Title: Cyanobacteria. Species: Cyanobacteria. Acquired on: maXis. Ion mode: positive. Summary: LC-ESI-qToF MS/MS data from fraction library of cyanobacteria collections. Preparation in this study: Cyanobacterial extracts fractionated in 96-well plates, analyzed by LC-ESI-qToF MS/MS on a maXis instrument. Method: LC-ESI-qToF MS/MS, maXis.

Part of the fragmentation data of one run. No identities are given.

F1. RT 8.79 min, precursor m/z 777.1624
<mz>156.051 185.083 215.139 219.048 244.214 285.246 292.201 313.220 313.275 331.185 400.198 416.204 417.288 469.275 470.280 471.278 549.260 774.524</mz>
<rel_int>0.17 0.16 0.16 0.17 0.16 0.32 0.17 0.17 0.24 0.29 0.16 0.16 0.16 1.00 0.25 0.20 0.33 0.17</rel_int>

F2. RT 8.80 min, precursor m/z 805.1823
<mz>143.089 174.107 177.132 209.171 275.200 313.265 333.203 339.283 371.180 387.266 426.284 441.267 460.190 495.298 707.463 708.943 802.509 803.382</mz>
<rel_int>0.35 0.34 0.33 0.34 0.33 0.37 0.32 0.34 0.35 0.34 0.37 0.38 0.33 1.00 0.32 0.31 0.41 0.32</rel_int>

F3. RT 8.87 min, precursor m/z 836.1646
<mz>313.277 344.193 345.195 383.181 414.224 497.305 498.311 569.329 679.437 680.433 681.415 682.417 695.429 696.432 721.458 793.460 805.499 806.513</mz>
<rel_int>0.25 0.52 0.17 0.27 0.16 1.00 0.22 0.26 0.44 0.17 0.62 0.32 0.50 0.25 0.20 0.18 0.39 0.15</rel_int>

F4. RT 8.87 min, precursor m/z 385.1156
<mz>133.100 189.169 191.112 225.142 226.132 295.195 296.159 309.222 313.203 326.218 341.251 345.247 360.246 361.259 382.277 383.206 383.258 383.312</mz>
<rel_int>0.15 0.15 0.17 0.16 0.15 0.23 0.15 0.22 0.21 0.15 0.20 0.15 0.18 0.20 0.32 0.18 1.00 0.27</rel_int>

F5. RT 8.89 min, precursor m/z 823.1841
<mz>313.276 347.182 427.284 497.307 498.315 569.328 669.416 679.442 681.418 721.445 722.447 775.462 777.470 805.503 819.484 819.577 820.486 821.499</mz>
<rel_int>0.04 0.06 0.06 0.25 0.07 0.05 0.06 0.05 0.16 0.08 0.08 0.05 0.06 0.05 0.08 0.04 0.13 1.00</rel_int>

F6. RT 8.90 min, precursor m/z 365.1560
<mz>95.061 115.037 117.070 119.085 121.100 131.087 139.115 177.163 193.167 246.823 255.939 257.105 289.111 292.206 303.233 339.048 358.985 363.287</mz>
<rel_int>0.08 0.09 0.07 0.07 0.08 0.08 0.08 0.07 0.07 0.07 0.07 0.08 0.07 0.09 0.08 0.07 0.08 1.00</rel_int>

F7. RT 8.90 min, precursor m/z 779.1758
<mz>211.204 243.088 285.238 313.271 331.189 332.188 335.219 379.281 380.286 427.282 469.277 470.280 471.280 549.268 551.273 553.298 603.462 777.474</mz>
<rel_int>0.02 0.02 0.04 0.02 0.03 0.01 0.02 0.03 0.02 0.04 0.25 0.07 0.01 0.06 0.03 0.01 0.03 1.00</rel_int>

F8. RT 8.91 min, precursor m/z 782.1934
<mz>211.207 277.177 313.270 317.216 335.218 427.280 428.282 469.274 470.281 471.286 549.279 550.264 585.437 603.458 777.479 778.477 779.482 780.490</mz>
<rel_int>0.07 0.05 0.09 0.05 0.05 0.12 0.05 0.27 0.30 0.06 0.07 0.13 0.05 0.07 0.06 1.00 0.70 0.34</rel_int>

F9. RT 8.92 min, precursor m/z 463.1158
<mz>139.113 165.129 178.097 187.170 204.133 275.201 294.725 295.196 296.214 330.976 352.129 366.288 403.281 403.357 404.274 413.827 460.326 461.300</mz>
<rel_int>0.29 0.30 0.29 0.30 0.29 0.35 0.33 0.30 0.31 0.31 0.34 0.29 1.00 0.32 0.30 0.29 0.30 0.41</rel_int>

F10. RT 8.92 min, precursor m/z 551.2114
<mz>212.993 257.250 295.197 296.186 303.131 313.208 331.338 397.221 422.761 425.339 447.218 448.233 449.196 507.270 520.252 521.241 534.261 549.283</mz>
<rel_int>0.07 0.10 0.12 0.07 0.08 0.15 0.08 0.08 0.08 0.08 0.08 0.07 0.09 0.08 0.22 0.15 0.14 1.00</rel_int>

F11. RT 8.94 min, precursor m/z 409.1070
<mz>95.088 118.994 154.054 166.079 177.977 178.121 211.205 237.183 247.046 249.151 250.185 259.206 266.189 280.227 321.152 323.234 361.265 369.108</mz>
<rel_int>0.58 0.60 0.52 0.54 0.52 0.52 0.73 0.55 0.56 0.64 0.64 0.56 0.65 0.52 0.61 0.67 1.00 0.54</rel_int>

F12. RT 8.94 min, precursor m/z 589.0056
<mz>156.116 261.087 295.192 365.224 442.245 457.239 458.239 485.232 486.240 501.225 502.232 513.226 529.222 533.250 545.255 546.255 575.431 587.228</mz>
<rel_int>0.41 0.55 0.67 0.35 0.35 0.42 0.34 0.45 0.77 0.58 0.37 0.98 0.46 1.00 0.70 0.69 0.52 0.51</rel_int>

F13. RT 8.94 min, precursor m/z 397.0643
<mz>133.109 145.104 184.996 191.103 192.109 217.040 221.093 224.062 273.104 301.209 309.137 313.168 321.239 329.141 331.187 347.148 395.252 395.323</mz>
<rel_int>0.10 0.08 0.11 0.13 0.08 0.09 0.09 0.09 0.09 0.12 0.09 0.19 1.00 0.09 0.09 0.17 0.10 0.12</rel_int>

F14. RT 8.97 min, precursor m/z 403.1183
<mz>145.106 165.045 165.071 173.124 191.107 199.098 239.938 276.138 302.256 316.251 317.204 335.347 341.248 342.247 343.250 357.234 401.271 401.381</mz>
<rel_int>0.10 0.09 0.10 0.11 0.09 0.11 0.09 0.10 0.11 0.09 0.14 0.10 1.00 0.15 0.14 0.09 0.39 0.10</rel_int>

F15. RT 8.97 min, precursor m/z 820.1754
<mz>287.153 301.088 313.272 344.198 345.195 373.104 385.183 385.215 492.245 497.308 559.445 587.466 605.486 753.447 777.480 779.460 785.430 817.530</mz>
<rel_int>0.64 0.76 0.98 0.62 0.48 0.43 0.47 0.50 0.41 1.00 0.41 0.41 0.53 0.50 0.45 0.66 0.42 0.48</rel_int>

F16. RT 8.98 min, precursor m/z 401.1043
<mz>191.109 193.086 199.076 232.147 273.144 277.221 278.220 319.264 321.240 322.246 341.194 341.247 342.249 343.250 399.253 399.314</mz>
<rel_int>0.01 0.01 0.01 0.01 0.01 0.02 0.01 0.01 0.12 0.03 0.01 1.00 0.24 0.03 0.03 0.01</rel_int>

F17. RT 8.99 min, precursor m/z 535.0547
<mz>420.227 433.204 434.210 434.243 435.254 436.255 447.218 448.225 461.239 463.282 474.244 492.248 506.229 507.276 508.282 517.254 518.265 533.253</mz>
<rel_int>0.06 0.11 0.08 0.10 0.45 0.09 0.31 0.10 0.06 0.08 0.08 0.07 0.18 0.57 0.13 0.08 0.08 1.00</rel_int>

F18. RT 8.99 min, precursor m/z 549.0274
<mz>133.101 176.941 225.134 358.756 383.290 424.225 446.198 447.180 461.198 476.220 477.222 477.272 478.227 491.212 503.246 504.248 521.256 522.260</mz>
<rel_int>0.16 0.17 0.16 0.17 0.16 0.21 0.19 0.23 0.27 1.00 0.44 0.16 0.19 0.19 0.57 0.29 0.58 0.39</rel_int>

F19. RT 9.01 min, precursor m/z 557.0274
<mz>127.079 147.124 168.099 301.212 303.086 305.172 314.281 371.115 383.309 397.214 511.324 513.276 554.351 555.241 555.294 555.329 555.374 555.409</mz>
<rel_int>0.50 0.46 0.46 0.62 0.46 0.69 0.52 0.51 0.54 0.50 0.67 0.59 0.62 1.00 0.50 0.62 0.81 0.67</rel_int>

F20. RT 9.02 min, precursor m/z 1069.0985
<mz>533.254 534.259 535.271 536.274 537.276 538.276</mz>
<rel_int>0.10 0.05 1.00 0.39 0.07 0.01</rel_int>

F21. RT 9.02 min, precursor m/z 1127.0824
<mz>310.129 357.742 375.190 419.177 461.121 498.312 533.253 534.257 535.270 536.274 537.277 538.288 557.255 589.247 593.275 594.276 595.280 788.473</mz>
<rel_int>0.02 0.02 0.02 0.02 0.02 0.02 0.11 0.07 1.00 0.43 0.06 0.02 0.02 0.03 0.56 0.18 0.06 0.02</rel_int>

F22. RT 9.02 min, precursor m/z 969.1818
<mz>258.067 347.096 363.092 405.136 535.158 547.237 548.252 585.324 591.229 605.246 659.366 669.437 731.377 745.402 787.454 951.563 952.561 967.544</mz>
<rel_int>0.33 0.42 0.75 0.32 0.38 0.47 0.40 0.43 0.38 0.33 0.83 0.33 1.00 0.34 0.37 0.35 0.31 0.58</rel_int>

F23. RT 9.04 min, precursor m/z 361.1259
<mz>73.890 135.121 151.121 152.118 158.966 191.147 206.171 209.190 237.182 247.202 251.125 285.280 293.213 303.231 317.209 320.237 321.245 359.253</mz>
<rel_int>0.10 0.10 0.13 0.12 0.10 0.10 0.12 0.11 0.10 0.15 0.10 0.10 0.10 0.25 0.09 0.09 0.09 1.00</rel_int>

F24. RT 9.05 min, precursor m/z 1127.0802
<mz>289.142 301.215 405.229 507.146 533.250 534.258 535.269 536.273 537.283 585.569 589.176 593.164 593.271 594.278 595.284 618.200 721.464 743.189</mz>
<rel_int>0.04 0.04 0.05 0.04 0.04 0.06 1.00 0.42 0.13 0.05 0.04 0.04 0.49 0.14 0.09 0.05 0.04 0.04</rel_int>

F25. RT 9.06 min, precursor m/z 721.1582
<mz>227.119 243.083 313.272 321.250 342.203 349.210 352.209 361.273 385.269 386.271 397.244 465.208 466.212 467.276 468.278 475.322 497.306 498.307</mz>
<rel_int>0.15 0.14 0.12 0.14 0.12 0.13 0.17 0.55 0.26 0.26 0.44 0.47 0.16 0.13 0.12 0.13 1.00 0.25</rel_int>

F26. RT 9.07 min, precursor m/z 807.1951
<mz>165.127 228.119 301.235 333.199 353.213 388.253 401.265 468.293 495.284 497.311 498.304 533.193 548.255 729.430 803.487 803.566 804.495 805.503</mz>
<rel_int>0.22 0.25 0.22 0.38 0.26 0.23 0.54 0.33 0.23 0.70 0.42 0.26 0.22 0.22 0.80 0.33 0.52 1.00</rel_int>

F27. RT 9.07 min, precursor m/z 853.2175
<mz>223.125 265.080 377.272 379.241 414.227 427.163 497.309 536.264 557.254 558.258 573.207 579.235 598.325 721.450 849.535 850.520 851.538 851.585</mz>
<rel_int>0.31 0.29 0.28 0.30 0.61 0.26 0.88 0.33 1.00 0.45 0.28 0.29 0.27 0.28 0.32 0.33 0.97 0.72</rel_int>

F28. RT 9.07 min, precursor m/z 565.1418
<mz>109.103 147.099 177.162 225.118 237.106 247.241 258.083 265.250 266.254 267.981 283.265 329.122 414.753 415.237 524.326 547.509 562.423 563.273</mz>
<rel_int>0.22 0.20 0.22 0.20 0.22 0.29 0.20 1.00 0.30 0.26 0.36 0.20 0.22 0.19 0.26 0.24 0.25 0.28</rel_int>

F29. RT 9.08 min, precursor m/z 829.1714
<mz>185.046 343.136 385.184 457.204 469.205 507.408 519.293 520.290 557.251 578.309 591.311 662.404 691.402 702.433 743.445 811.485 826.528 826.577</mz>
<rel_int>0.45 0.47 1.00 0.49 0.46 0.75 0.55 0.46 0.48 0.49 0.76 0.49 0.50 0.46 0.47 0.79 0.45 0.58</rel_int>

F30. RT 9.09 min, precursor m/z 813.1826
<mz>127.047 258.147 313.284 314.274 329.172 403.281 404.348 493.782 519.296 520.294 535.285 547.743 587.475 641.388 794.535 809.527 810.524 811.511</mz>
<rel_int>0.35 0.36 0.36 0.46 0.37 0.47 0.62 0.37 1.00 0.76 0.86 0.40 0.47 0.44 0.39 0.90 0.43 0.36</rel_int>
